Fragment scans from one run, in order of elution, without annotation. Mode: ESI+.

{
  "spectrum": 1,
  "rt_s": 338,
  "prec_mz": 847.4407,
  "mz": [120.084, 132.106, 143.117, 189.120, 219.131, 228.134, 246.099, 246.143, 317.153, 317.184, 318.182, 343.120, 344.126, 414.158, 415.161, 430.255, 527.244, 528.240, 614.269, 743.291, 743.338, 820.448],
  "intensity": [35, 25, 13, 58, 16, 13, 19, 100, 26, 70, 22, 42, 13, 82, 15, 23, 57, 22, 13, 11, 14, 17]
}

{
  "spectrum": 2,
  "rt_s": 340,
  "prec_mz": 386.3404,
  "mz": [81.077, 97.063, 109.102, 116.072, 121.099, 123.109, 126.089, 145.106, 146.057, 150.126, 162.021, 187.034, 237.086, 250.258, 320.253, 332.267, 332.290, 333.301, 350.304, 351.298, 367.333, 368.324],
  "intensity": [6, 6, 9, 7, 8, 6, 5, 10, 7, 9, 6, 6, 8, 6, 6, 7, 10, 9, 100, 20, 19, 8]
}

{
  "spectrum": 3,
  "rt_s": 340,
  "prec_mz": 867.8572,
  "mz": [119.089, 120.081, 171.111, 173.135, 187.111, 201.120, 202.190, 215.118, 278.117, 381.304, 382.309, 385.338, 447.261, 454.204, 462.251, 510.245, 511.249, 526.221, 547.311, 640.817, 656.394, 864.064],
  "intensity": [5, 6, 5, 8, 6, 12, 6, 5, 5, 100, 28, 7, 5, 5, 5, 8, 7, 6, 6, 5, 5, 6]
}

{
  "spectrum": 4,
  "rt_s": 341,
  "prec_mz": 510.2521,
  "mz": [120.078, 137.091, 138.052, 172.117, 185.159, 187.032, 207.063, 251.130, 254.107, 267.162, 281.128, 286.139, 300.119, 301.120, 364.217, 367.194, 368.205, 395.184, 413.201, 414.196, 482.255, 510.252],
  "intensity": [7, 4, 12, 4, 4, 4, 3, 12, 10, 4, 4, 3, 23, 4, 5, 21, 5, 3, 50, 15, 4, 100]
}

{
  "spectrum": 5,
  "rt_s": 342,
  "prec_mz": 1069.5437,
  "mz": [127.036, 141.016, 145.048, 147.070, 163.059, 189.163, 197.128, 203.173, 205.154, 217.197, 339.087, 405.342, 423.357, 424.356, 425.368, 441.378, 549.390, 567.403, 568.399, 599.401, 743.428, 1050.614],
  "intensity": [11, 18, 44, 12, 11, 8, 7, 8, 7, 11, 8, 21, 100, 30, 8, 11, 7, 26, 7, 7, 7, 9]
}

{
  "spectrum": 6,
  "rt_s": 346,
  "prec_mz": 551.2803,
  "mz": [131.083, 135.078, 151.074, 152.079, 153.080, 175.073, 177.091, 178.096, 191.105, 194.157, 199.175, 205.120, 216.076, 217.083, 243.131, 247.096, 284.192, 291.076, 339.220, 357.232, 367.209, 440.251],
  "intensity": [6, 9, 100, 7, 6, 34, 6, 5, 33, 5, 7, 10, 6, 13, 7, 19, 6, 10, 5, 7, 5, 10]
}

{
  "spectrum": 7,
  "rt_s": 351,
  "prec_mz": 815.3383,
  "mz": [120.085, 185.161, 205.118, 209.114, 211.141, 218.095, 234.132, 291.007, 326.125, 374.223, 375.131, 384.225, 445.206, 463.280, 464.281, 465.281, 556.265, 639.304, 640.178, 640.305, 641.299, 815.345],
  "intensity": [7, 8, 5, 4, 8, 5, 5, 6, 5, 5, 5, 5, 5, 100, 33, 15, 5, 36, 5, 36, 5, 15]
}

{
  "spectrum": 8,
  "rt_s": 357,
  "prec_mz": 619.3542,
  "mz": [187.141, 233.156, 247.923, 269.933, 287.943, 329.952, 331.942, 333.947, 351.955, 353.944, 369.186, 393.961, 413.978, 415.964, 443.345, 455.981, 475.989, 477.983, 493.997, 539.996, 541.010, 558.011],
  "intensity": [6, 5, 7, 7, 5, 5, 10, 5, 6, 8, 5, 14, 9, 15, 5, 21, 22, 31, 6, 100, 7, 24]
}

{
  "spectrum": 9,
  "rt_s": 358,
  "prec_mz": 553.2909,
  "mz": [131.079, 141.013, 151.074, 152.078, 175.066, 177.091, 188.149, 191.101, 202.096, 203.168, 217.081, 255.097, 267.166, 291.083, 325.217, 359.252, 360.259, 392.275, 412.237, 442.271, 453.288, 522.342],
  "intensity": [15, 9, 100, 16, 11, 11, 8, 37, 13, 8, 9, 9, 8, 12, 11, 29, 10, 13, 9, 12, 8, 10]
}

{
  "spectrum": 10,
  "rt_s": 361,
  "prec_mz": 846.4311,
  "mz": [86.092, 107.050, 107.086, 109.101, 119.084, 120.090, 129.047, 133.047, 135.078, 147.064, 183.147, 201.106, 281.134, 282.123, 295.114, 415.211, 416.213, 432.230, 437.191, 438.186, 508.248, 659.336],
  "intensity": [3, 3, 5, 3, 100, 9, 5, 4, 36, 10, 4, 5, 28, 3, 4, 68, 19, 3, 36, 3, 3, 3]
}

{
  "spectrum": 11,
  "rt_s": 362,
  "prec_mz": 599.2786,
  "mz": [102.053, 110.071, 129.103, 135.116, 136.080, 151.073, 157.103, 169.095, 185.119, 191.100, 197.129, 199.014, 199.181, 268.233, 273.172, 285.120, 337.199, 389.315, 423.241, 424.244, 456.161, 599.273],
  "intensity": [9, 14, 15, 8, 7, 41, 10, 8, 10, 10, 8, 15, 10, 10, 12, 9, 8, 7, 100, 32, 7, 8]
}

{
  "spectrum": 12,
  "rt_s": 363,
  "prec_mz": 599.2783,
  "mz": [86.098, 109.100, 110.072, 129.101, 147.116, 159.114, 165.086, 175.116, 177.091, 191.102, 199.017, 216.090, 291.080, 299.196, 310.268, 337.268, 341.187, 423.194, 423.243, 424.245, 425.257, 599.271],
  "intensity": [11, 10, 8, 6, 7, 6, 8, 9, 6, 9, 7, 7, 7, 6, 7, 6, 7, 7, 100, 46, 9, 11]
}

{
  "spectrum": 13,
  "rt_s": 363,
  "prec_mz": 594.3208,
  "mz": [86.094, 123.115, 129.102, 141.011, 151.075, 155.071, 175.076, 175.114, 177.089, 177.165, 191.103, 195.139, 205.124, 206.122, 217.078, 236.112, 247.092, 256.163, 263.196, 291.083, 307.282, 335.194],
  "intensity": [12, 10, 12, 14, 100, 8, 11, 11, 10, 12, 48, 8, 17, 9, 9, 10, 12, 11, 10, 19, 8, 8]
}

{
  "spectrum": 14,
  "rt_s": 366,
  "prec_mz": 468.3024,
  "mz": [86.096, 104.107, 110.070, 124.999, 184.071, 185.074, 186.085, 258.109, 285.237, 468.304],
  "intensity": [4, 20, 3, 14, 100, 7, 2, 2, 3, 3]
}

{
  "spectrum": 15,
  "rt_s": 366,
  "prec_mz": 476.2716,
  "mz": [93.063, 105.071, 109.102, 111.081, 120.971, 132.095, 149.121, 161.064, 161.097, 161.130, 164.048, 196.083, 209.046, 235.116, 247.074, 266.247, 271.177, 306.273, 307.249, 307.276, 335.207, 335.257],
  "intensity": [5, 5, 6, 5, 5, 5, 5, 5, 5, 5, 5, 5, 5, 5, 5, 5, 9, 100, 6, 16, 6, 14]
}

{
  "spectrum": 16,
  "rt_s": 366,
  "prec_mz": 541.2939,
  "mz": [91.055, 110.072, 120.079, 123.042, 124.997, 129.102, 137.058, 143.116, 147.043, 161.060, 173.056, 184.070, 189.054, 229.047, 319.257, 347.210, 347.251, 348.255, 365.272, 371.261, 384.261, 431.268],
  "intensity": [4, 6, 8, 54, 8, 9, 7, 4, 24, 4, 4, 100, 9, 6, 14, 5, 45, 17, 4, 6, 4, 5]
}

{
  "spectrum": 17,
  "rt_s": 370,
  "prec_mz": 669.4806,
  "mz": [127.041, 129.099, 135.113, 136.077, 159.114, 165.091, 173.136, 181.020, 185.054, 185.159, 187.108, 187.139, 223.127, 225.127, 246.185, 279.211, 286.982, 302.075, 436.322, 532.185, 622.021, 669.487],
  "intensity": [2, 2, 2, 4, 4, 4, 2, 2, 2, 3, 3, 3, 3, 2, 2, 2, 2, 2, 2, 2, 4, 100]
}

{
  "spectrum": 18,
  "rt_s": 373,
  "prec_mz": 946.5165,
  "mz": [229.150, 263.135, 264.139, 287.172, 315.163, 412.222, 462.233, 463.236, 497.304, 525.299, 541.334, 569.330, 570.334, 577.297, 578.293, 603.305, 640.348, 716.395, 717.397, 718.384, 831.456, 832.447],
  "intensity": [43, 100, 25, 22, 33, 52, 57, 26, 23, 25, 24, 58, 31, 54, 26, 20, 25, 59, 39, 20, 94, 28]
}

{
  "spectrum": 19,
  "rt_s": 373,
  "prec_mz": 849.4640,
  "mz": [116.070, 120.079, 229.154, 287.172, 297.161, 299.136, 315.167, 316.169, 384.227, 410.238, 412.223, 428.246, 438.234, 480.245, 481.243, 525.312, 541.333, 569.334, 621.320, 622.321, 684.414, 734.419],
  "intensity": [16, 5, 23, 21, 7, 7, 26, 7, 5, 7, 10, 6, 7, 100, 21, 5, 7, 9, 17, 6, 5, 6]
}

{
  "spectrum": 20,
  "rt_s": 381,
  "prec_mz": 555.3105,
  "mz": [95.084, 111.041, 123.043, 124.046, 147.043, 149.060, 161.059, 177.088, 184.068, 189.051, 203.067, 217.045, 226.116, 333.275, 334.274, 361.269, 362.279, 379.278, 385.267, 426.272, 427.285, 437.268],
  "intensity": [7, 6, 100, 9, 55, 11, 7, 7, 9, 7, 7, 5, 5, 21, 6, 77, 18, 6, 10, 10, 8, 6]
}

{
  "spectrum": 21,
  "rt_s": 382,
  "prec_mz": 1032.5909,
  "mz": [166.167, 173.132, 184.073, 198.055, 263.231, 306.282, 337.223, 337.268, 338.273, 417.230, 460.272, 461.285, 478.284, 479.287, 480.290, 481.281, 482.314, 483.314, 520.333, 521.341, 542.320, 543.303],
  "intensity": [3, 6, 21, 6, 4, 5, 3, 46, 10, 3, 16, 8, 100, 27, 6, 3, 12, 3, 23, 8, 15, 5]
}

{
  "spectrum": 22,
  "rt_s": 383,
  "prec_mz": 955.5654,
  "mz": [133.066, 155.009, 177.090, 184.074, 215.134, 222.114, 245.215, 246.236, 277.205, 307.277, 309.203, 337.269, 338.271, 418.245, 460.276, 461.274, 478.288, 478.924, 479.298, 481.239, 482.314, 627.332],
  "intensity": [4, 5, 6, 10, 4, 6, 5, 5, 5, 7, 7, 47, 11, 6, 14, 9, 100, 5, 17, 7, 16, 5]
}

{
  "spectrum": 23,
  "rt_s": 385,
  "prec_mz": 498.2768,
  "mz": [86.099, 88.041, 95.053, 95.084, 98.985, 106.052, 109.101, 136.074, 147.118, 155.009, 173.020, 184.069, 187.138, 213.118, 228.043, 240.234, 252.267, 257.246, 280.254, 313.270, 314.269, 326.266],
  "intensity": [8, 11, 5, 17, 28, 5, 8, 4, 4, 25, 22, 7, 5, 5, 5, 8, 6, 8, 6, 100, 13, 11]
}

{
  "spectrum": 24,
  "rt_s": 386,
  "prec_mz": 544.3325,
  "mz": [86.096, 104.106, 120.084, 124.998, 133.101, 136.075, 146.978, 184.070, 185.076, 199.020, 260.165, 311.255, 337.199, 337.273, 338.270, 455.177, 473.201, 483.164, 483.241, 484.242, 541.405, 542.316],
  "intensity": [4, 27, 3, 4, 3, 3, 15, 100, 7, 3, 2, 2, 3, 11, 3, 2, 3, 5, 30, 12, 2, 4]
}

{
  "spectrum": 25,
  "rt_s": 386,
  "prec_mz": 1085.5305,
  "mz": [104.104, 128.071, 155.014, 203.178, 213.121, 229.151, 232.136, 319.169, 494.318, 498.283, 502.312, 520.331, 521.267, 521.313, 521.349, 542.318, 543.312, 544.317, 553.195, 553.266, 568.324, 753.378],
  "intensity": [9, 6, 7, 6, 6, 6, 12, 13, 6, 6, 7, 100, 6, 11, 13, 35, 13, 6, 6, 9, 12, 10]
}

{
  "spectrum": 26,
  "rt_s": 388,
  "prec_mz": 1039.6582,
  "mz": [104.106, 184.070, 520.334, 521.338, 522.343, 534.358, 542.318, 544.333, 623.431, 1039.660],
  "intensity": [8, 6, 100, 29, 5, 2, 4, 2, 2, 20]
}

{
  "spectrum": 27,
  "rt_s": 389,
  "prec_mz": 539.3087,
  "mz": [86.097, 104.107, 105.107, 129.098, 136.073, 146.980, 181.087, 184.068, 201.119, 240.096, 251.148, 279.100, 337.272, 348.293, 476.268, 483.242, 484.252, 502.313, 537.382],
  "intensity": [5, 58, 3, 3, 4, 9, 2, 5, 6, 3, 2, 2, 4, 3, 4, 100, 13, 2, 2]
}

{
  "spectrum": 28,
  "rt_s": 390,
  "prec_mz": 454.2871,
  "mz": [83.090, 85.105, 95.081, 96.089, 97.082, 97.104, 101.060, 105.072, 123.115, 132.052, 149.135, 157.135, 175.078, 175.117, 243.114, 257.241, 258.247, 270.178, 282.278, 313.269, 314.274, 314.304],
  "intensity": [5, 5, 8, 4, 4, 5, 5, 5, 10, 5, 4, 5, 7, 5, 4, 15, 5, 4, 16, 100, 21, 5]
}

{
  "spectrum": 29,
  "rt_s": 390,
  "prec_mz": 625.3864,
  "mz": [151.074, 152.076, 165.089, 175.072, 191.104, 216.077, 217.084, 247.089, 291.082, 393.969, 413.338, 431.343, 455.982, 475.987, 477.977, 496.352, 540.001, 540.998, 558.015, 559.012, 622.024, 623.031],
  "intensity": [100, 10, 6, 16, 5, 2, 7, 6, 6, 2, 3, 3, 4, 4, 5, 4, 11, 4, 5, 2, 67, 22]
}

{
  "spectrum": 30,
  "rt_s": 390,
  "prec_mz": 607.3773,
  "mz": [83.051, 104.106, 110.068, 129.100, 137.060, 151.074, 152.080, 175.073, 191.091, 196.090, 203.177, 215.077, 217.084, 218.091, 227.168, 247.093, 257.112, 273.076, 291.077, 292.074, 413.333, 496.357],
  "intensity": [7, 6, 6, 17, 7, 100, 10, 42, 9, 7, 6, 7, 30, 12, 8, 10, 7, 10, 16, 8, 6, 14]
}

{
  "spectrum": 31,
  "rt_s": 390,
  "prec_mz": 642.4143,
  "mz": [86.095, 97.099, 151.073, 152.076, 165.092, 166.095, 175.073, 191.106, 197.128, 217.081, 227.174, 247.089, 291.085, 293.093, 293.279, 339.282, 413.336, 431.346, 432.347, 496.358, 499.248, 505.252],
  "intensity": [3, 3, 100, 15, 8, 6, 21, 7, 3, 6, 4, 10, 5, 3, 6, 5, 5, 4, 6, 7, 4, 3]
}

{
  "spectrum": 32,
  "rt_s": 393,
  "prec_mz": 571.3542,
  "mz": [81.069, 91.054, 104.107, 129.092, 151.072, 166.061, 175.071, 179.149, 184.070, 185.077, 189.165, 192.103, 201.098, 217.083, 218.082, 247.089, 257.199, 258.150, 270.122, 291.082, 312.105, 381.233],
  "intensity": [5, 4, 6, 6, 4, 4, 4, 4, 100, 10, 4, 4, 4, 31, 5, 6, 5, 4, 4, 11, 4, 4]
}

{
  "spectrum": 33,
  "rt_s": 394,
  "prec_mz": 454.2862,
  "mz": [95.087, 98.984, 109.100, 155.007, 173.019, 239.235, 282.274, 283.280, 313.267, 314.271, 315.278],
  "intensity": [3, 3, 2, 5, 3, 3, 19, 4, 100, 19, 2]
}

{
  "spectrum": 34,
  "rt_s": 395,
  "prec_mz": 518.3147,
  "mz": [86.096, 104.108, 109.100, 124.996, 146.979, 147.113, 164.992, 184.070, 185.074, 189.166, 239.232, 240.098, 257.244, 258.104, 313.220, 313.268, 314.274, 335.246, 337.265, 459.184, 459.236, 460.236],
  "intensity": [5, 17, 5, 3, 69, 4, 3, 100, 2, 2, 4, 5, 4, 2, 3, 48, 8, 2, 7, 2, 19, 5]
}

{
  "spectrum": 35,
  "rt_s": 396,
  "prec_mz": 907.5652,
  "mz": [184.071, 216.059, 313.269, 314.278, 393.228, 436.277, 437.279, 438.283, 454.286, 455.288],
  "intensity": [4, 3, 50, 9, 6, 18, 4, 3, 100, 23]
}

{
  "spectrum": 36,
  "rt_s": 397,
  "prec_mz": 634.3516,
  "mz": [147.114, 149.135, 151.073, 152.075, 161.132, 163.075, 175.076, 176.078, 177.089, 189.160, 191.106, 191.151, 192.107, 205.116, 217.084, 247.088, 285.173, 291.085, 395.293, 405.264, 423.289, 459.339],
  "intensity": [7, 9, 100, 8, 7, 11, 18, 8, 10, 7, 24, 6, 9, 15, 22, 10, 6, 17, 8, 6, 16, 8]
}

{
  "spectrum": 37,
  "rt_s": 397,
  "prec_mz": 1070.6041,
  "mz": [104.107, 127.089, 135.113, 215.137, 283.208, 313.224, 313.266, 314.269, 339.288, 436.286, 454.285, 455.291, 463.268, 496.332, 502.284, 507.288, 508.262, 518.306, 570.367, 640.233, 973.351, 1061.178],
  "intensity": [6, 6, 6, 13, 6, 6, 47, 18, 27, 13, 100, 14, 6, 6, 9, 6, 6, 7, 6, 6, 6, 6]
}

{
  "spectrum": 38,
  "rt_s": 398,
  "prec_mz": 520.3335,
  "mz": [84.082, 86.099, 98.977, 104.107, 124.997, 141.104, 146.981, 147.106, 150.942, 175.144, 177.054, 184.071, 185.074, 193.160, 228.970, 244.136, 246.096, 313.271, 339.292, 459.241, 475.196, 518.305],
  "intensity": [3, 4, 3, 20, 6, 3, 4, 3, 3, 4, 4, 100, 10, 3, 3, 3, 3, 3, 7, 4, 3, 4]
}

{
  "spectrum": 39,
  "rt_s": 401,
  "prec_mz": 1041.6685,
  "mz": [104.106, 184.069, 496.333, 497.335, 498.336, 518.311, 519.317, 528.338, 546.347, 547.349, 548.358, 599.423, 649.438, 1041.669],
  "intensity": [16, 10, 100, 21, 6, 7, 2, 3, 93, 26, 4, 3, 3, 34]
}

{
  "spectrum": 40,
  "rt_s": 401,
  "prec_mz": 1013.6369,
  "mz": [104.106, 105.108, 459.241, 496.330, 518.312, 519.317, 520.328, 1013.636],
  "intensity": [22, 2, 9, 12, 100, 29, 5, 21]
}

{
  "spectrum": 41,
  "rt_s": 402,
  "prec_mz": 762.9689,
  "mz": [104.106, 105.107, 122.022, 123.055, 169.133, 172.092, 183.113, 184.070, 284.190, 312.987, 427.297, 459.243, 477.250, 496.332, 497.343, 515.254, 518.251, 518.315, 519.305, 530.287, 740.301, 760.606],
  "intensity": [100, 11, 5, 6, 4, 4, 6, 37, 4, 5, 4, 9, 5, 15, 7, 5, 8, 79, 11, 4, 6, 4]
}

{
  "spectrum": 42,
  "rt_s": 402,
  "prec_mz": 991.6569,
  "mz": [104.106, 184.070, 478.322, 496.332, 497.335, 498.336, 599.431, 991.656],
  "intensity": [5, 5, 3, 100, 28, 4, 3, 31]
}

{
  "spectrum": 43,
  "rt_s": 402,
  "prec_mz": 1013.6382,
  "mz": [104.106, 184.069, 459.240, 478.326, 480.305, 496.334, 497.336, 518.314, 519.316, 520.324, 521.328, 522.349, 1013.643],
  "intensity": [28, 15, 8, 2, 3, 22, 7, 100, 26, 6, 2, 5, 12]
}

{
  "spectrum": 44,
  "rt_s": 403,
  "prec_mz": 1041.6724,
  "mz": [104.107, 184.072, 339.284, 460.250, 479.337, 480.300, 496.259, 496.331, 497.337, 518.309, 519.323, 528.350, 540.328, 544.325, 546.342, 547.350, 548.355, 560.304, 599.441, 649.463, 1015.649, 1041.671],
  "intensity": [29, 19, 6, 4, 5, 9, 7, 100, 23, 35, 17, 4, 4, 5, 71, 35, 4, 3, 3, 4, 4, 18]
}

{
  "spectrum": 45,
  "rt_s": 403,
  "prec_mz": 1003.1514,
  "mz": [104.106, 184.027, 184.078, 241.201, 339.282, 405.235, 480.297, 481.300, 496.332, 497.341, 498.331, 502.287, 518.317, 519.313, 520.323, 521.320, 522.349, 523.250, 523.352, 524.254, 524.356, 546.333],
  "intensity": [4, 4, 4, 5, 3, 4, 13, 8, 53, 13, 4, 4, 27, 14, 9, 4, 100, 4, 24, 5, 11, 4]
}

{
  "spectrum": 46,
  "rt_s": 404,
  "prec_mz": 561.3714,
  "mz": [113.022, 133.099, 136.069, 141.017, 147.114, 149.130, 159.025, 161.130, 163.146, 189.161, 201.158, 203.176, 215.172, 216.183, 221.182, 229.190, 235.200, 243.207, 257.220, 385.347, 386.344, 561.366],
  "intensity": [15, 12, 11, 100, 14, 23, 29, 31, 14, 19, 12, 35, 20, 12, 15, 11, 14, 20, 28, 36, 13, 16]
}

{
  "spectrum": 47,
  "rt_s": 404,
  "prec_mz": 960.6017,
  "mz": [216.057, 339.284, 340.289, 419.247, 462.293, 463.295, 480.301, 481.305, 482.308],
  "intensity": [2, 36, 8, 3, 16, 7, 100, 25, 5]
}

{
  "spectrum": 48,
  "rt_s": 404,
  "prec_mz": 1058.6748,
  "mz": [216.059, 339.283, 340.286, 419.249, 462.290, 463.286, 480.214, 480.299, 481.247, 481.303, 482.300, 496.328],
  "intensity": [3, 26, 7, 4, 15, 5, 3, 100, 3, 28, 7, 4]
}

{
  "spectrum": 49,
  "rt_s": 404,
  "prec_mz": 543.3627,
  "mz": [93.072, 95.084, 104.109, 121.101, 129.100, 131.079, 146.980, 149.134, 164.994, 165.052, 175.146, 184.070, 185.073, 216.173, 243.206, 247.241, 257.222, 339.288, 340.291, 485.256, 486.254, 543.369],
  "intensity": [4, 5, 18, 5, 6, 4, 47, 6, 4, 5, 6, 100, 5, 5, 4, 6, 7, 39, 4, 6, 6, 6]
}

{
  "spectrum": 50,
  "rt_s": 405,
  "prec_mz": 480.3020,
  "mz": [83.085, 93.069, 95.085, 97.101, 98.984, 107.085, 109.100, 121.100, 123.116, 135.115, 149.130, 155.007, 173.017, 247.236, 265.246, 308.289, 309.293, 339.284, 340.287],
  "intensity": [2, 3, 5, 4, 6, 4, 4, 5, 2, 6, 2, 6, 3, 3, 5, 25, 5, 100, 22]
}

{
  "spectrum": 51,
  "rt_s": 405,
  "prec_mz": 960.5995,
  "mz": [184.071, 216.058, 308.288, 339.228, 339.284, 340.287, 419.254, 420.262, 462.290, 463.296, 480.302, 481.303, 482.304, 502.285, 522.355, 523.360],
  "intensity": [5, 3, 3, 3, 37, 10, 3, 3, 26, 6, 100, 31, 9, 2, 3, 2]
}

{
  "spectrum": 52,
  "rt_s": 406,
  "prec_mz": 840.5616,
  "mz": [86.096, 146.979, 339.282, 340.283, 480.301, 485.257, 486.266, 542.318, 544.331, 545.337, 546.333],
  "intensity": [4, 11, 4, 2, 3, 45, 10, 4, 100, 27, 4]
}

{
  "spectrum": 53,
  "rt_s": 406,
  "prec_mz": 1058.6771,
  "mz": [101.071, 116.070, 184.071, 239.176, 308.291, 339.239, 339.285, 340.292, 401.339, 419.263, 420.259, 438.299, 462.294, 463.292, 477.334, 480.302, 481.304, 496.323, 504.296, 522.352, 544.337, 901.706],
  "intensity": [5, 5, 6, 4, 5, 8, 35, 6, 5, 7, 5, 14, 23, 7, 6, 100, 50, 9, 5, 5, 12, 5]
}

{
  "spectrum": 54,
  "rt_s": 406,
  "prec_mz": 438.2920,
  "mz": [84.082, 98.095, 98.982, 133.101, 140.072, 151.072, 155.008, 266.281, 267.284, 284.290, 285.290, 364.254, 420.279, 438.297],
  "intensity": [7, 4, 4, 2, 3, 3, 8, 100, 22, 27, 5, 5, 3, 3]
}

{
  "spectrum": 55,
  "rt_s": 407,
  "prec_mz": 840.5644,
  "mz": [104.106, 120.080, 146.978, 175.032, 177.123, 188.141, 203.051, 251.129, 258.138, 263.088, 339.295, 483.250, 485.260, 486.261, 518.317, 542.320, 543.331, 544.252, 544.328, 545.332, 546.334, 547.284],
  "intensity": [7, 7, 23, 5, 4, 5, 6, 5, 5, 5, 6, 5, 36, 5, 5, 9, 6, 5, 100, 22, 6, 5]
}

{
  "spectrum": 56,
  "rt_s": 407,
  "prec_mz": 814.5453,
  "mz": [104.105, 105.117, 177.065, 184.055, 184.075, 185.171, 195.000, 215.100, 324.183, 341.145, 356.213, 441.284, 444.293, 459.242, 460.234, 461.241, 509.655, 518.316, 519.317, 527.231, 555.352, 686.382],
  "intensity": [36, 4, 4, 4, 7, 4, 4, 4, 4, 4, 4, 4, 4, 34, 9, 4, 4, 100, 36, 4, 4, 4]
}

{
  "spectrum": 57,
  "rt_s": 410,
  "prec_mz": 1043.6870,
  "mz": [104.105, 184.070, 504.336, 522.348, 523.350, 524.355, 544.331, 625.450, 1043.689],
  "intensity": [7, 7, 2, 100, 29, 4, 5, 2, 16]
}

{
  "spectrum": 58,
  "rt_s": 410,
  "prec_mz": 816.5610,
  "mz": [104.106, 485.254, 486.258, 544.330, 545.335, 546.336],
  "intensity": [34, 39, 10, 100, 30, 4]
}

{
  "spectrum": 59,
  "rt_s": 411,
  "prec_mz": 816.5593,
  "mz": [86.097, 104.106, 105.107, 184.076, 485.256, 486.262, 522.356, 544.330, 545.333, 546.329],
  "intensity": [4, 37, 3, 5, 48, 9, 3, 100, 25, 5]
}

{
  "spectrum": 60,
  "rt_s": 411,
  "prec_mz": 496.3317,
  "mz": [86.094, 104.106, 124.997, 137.098, 143.116, 157.137, 184.070, 185.073, 187.135, 258.109, 313.270],
  "intensity": [6, 35, 9, 2, 3, 2, 100, 10, 2, 2, 5]
}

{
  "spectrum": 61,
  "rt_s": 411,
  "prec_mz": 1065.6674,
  "mz": [104.105, 313.155, 349.262, 480.273, 480.307, 485.254, 486.251, 487.247, 504.351, 522.353, 523.351, 524.393, 536.357, 537.370, 544.332, 545.331, 546.343, 625.418, 666.342, 1065.670],
  "intensity": [39, 7, 4, 3, 10, 3, 5, 3, 3, 34, 6, 3, 4, 4, 100, 24, 3, 3, 3, 13]
}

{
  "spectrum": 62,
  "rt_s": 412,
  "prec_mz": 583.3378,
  "mz": [98.982, 109.100, 123.042, 124.047, 130.051, 137.057, 141.016, 147.043, 148.050, 162.018, 179.047, 184.070, 361.303, 389.297, 390.301, 407.312, 413.300, 454.302, 455.305, 465.293, 483.310, 511.288],
  "intensity": [6, 12, 100, 15, 8, 8, 7, 55, 8, 9, 8, 22, 20, 86, 34, 8, 10, 12, 7, 7, 7, 6]
}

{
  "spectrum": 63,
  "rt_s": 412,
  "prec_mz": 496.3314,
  "mz": [86.094, 103.075, 104.106, 109.100, 120.082, 121.084, 124.998, 133.060, 136.074, 171.110, 184.070, 185.074, 186.074, 195.104, 213.162, 216.097, 249.156, 313.259, 425.212],
  "intensity": [5, 2, 23, 3, 5, 2, 6, 3, 3, 3, 100, 11, 2, 2, 3, 3, 2, 4, 2]
}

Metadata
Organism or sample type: Mus musculus
Instrument: maXis
Treatment: gavage of Glycocholic acid
Method: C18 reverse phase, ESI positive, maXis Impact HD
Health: healthy
Extract: methanol-water (7:3)
Material: ileum
Background: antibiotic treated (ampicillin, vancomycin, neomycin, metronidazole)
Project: Antibiotic Mice All Tissue
